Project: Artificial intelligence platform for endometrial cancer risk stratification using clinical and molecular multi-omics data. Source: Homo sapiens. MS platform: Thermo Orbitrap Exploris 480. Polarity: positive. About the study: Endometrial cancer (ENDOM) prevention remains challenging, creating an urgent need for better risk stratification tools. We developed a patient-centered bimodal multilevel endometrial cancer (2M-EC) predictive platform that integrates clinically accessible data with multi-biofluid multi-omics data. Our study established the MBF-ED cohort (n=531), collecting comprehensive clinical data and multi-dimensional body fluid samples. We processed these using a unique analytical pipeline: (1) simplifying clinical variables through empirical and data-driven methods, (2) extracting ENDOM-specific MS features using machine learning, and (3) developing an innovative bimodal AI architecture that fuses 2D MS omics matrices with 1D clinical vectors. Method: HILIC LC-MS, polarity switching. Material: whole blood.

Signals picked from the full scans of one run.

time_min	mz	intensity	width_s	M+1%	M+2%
6.27	945.580	7.3e5	5	-	-
6.27	689.953	6.8e5	4	-	-
6.27	1082.492	6.7e5	7	-	-
6.27	902.573	6.3e5	8	-	-
6.28	568.706	2.3e6	11	-	-
6.28	664.685	2.1e6	11	-	-
6.28	396.022	1.3e6	7	-	-
6.28	609.721	9.3e5	10	-	-
6.28	817.583	6.0e5	5	-	-
6.28	884.543	5.8e5	8	-	-
6.28	336.001	5.6e5	4	-	-
6.29	802.596	1.0e6	11	-	-
6.29	251.020	8.9e5	7	-	-
6.29	900.573	8.1e5	7	-	-
6.29	984.516	7.4e5	7	-	-
6.29	708.616	5.3e5	4	-	-
6.29	719.605	5.1e5	4	-	-
6.31	566.708	3.9e6	11	-	-
6.31	414.762	3.2e6	14	-	-
6.31	468.731	3.1e6	11	-	-
6.31	648.653	2.6e6	7	35	62
6.31	142.993	1.6e6	10	-	-
6.31	470.729	1.6e6	11	-	-
6.31	786.565	9.8e5	7	-	-
6.31	886.540	8.8e5	6	-	-
6.31	322.897	8.3e5	5	-	-
6.31	298.045	7.5e5	7	-	-
6.31	816.584	6.8e5	6	-	-
6.31	982.520	6.2e5	7	-	-
6.31	668.682	6.0e5	11	-	-
6.31	804.596	6.0e5	13	-	-
6.31	554.674	5.8e5	7	-	-
6.32	361.174	5.5e6	7	17	-
6.32	370.754	4.3e6	14	-	-
6.32	550.677	3.0e6	10	7	53
6.32	459.151	2.2e6	7	20	18
6.32	372.752	2.0e6	13	-	-
6.32	704.620	1.3e6	8	-	-
6.32	706.619	9.1e5	7	-	-
6.32	788.563	8.4e5	9	-	-
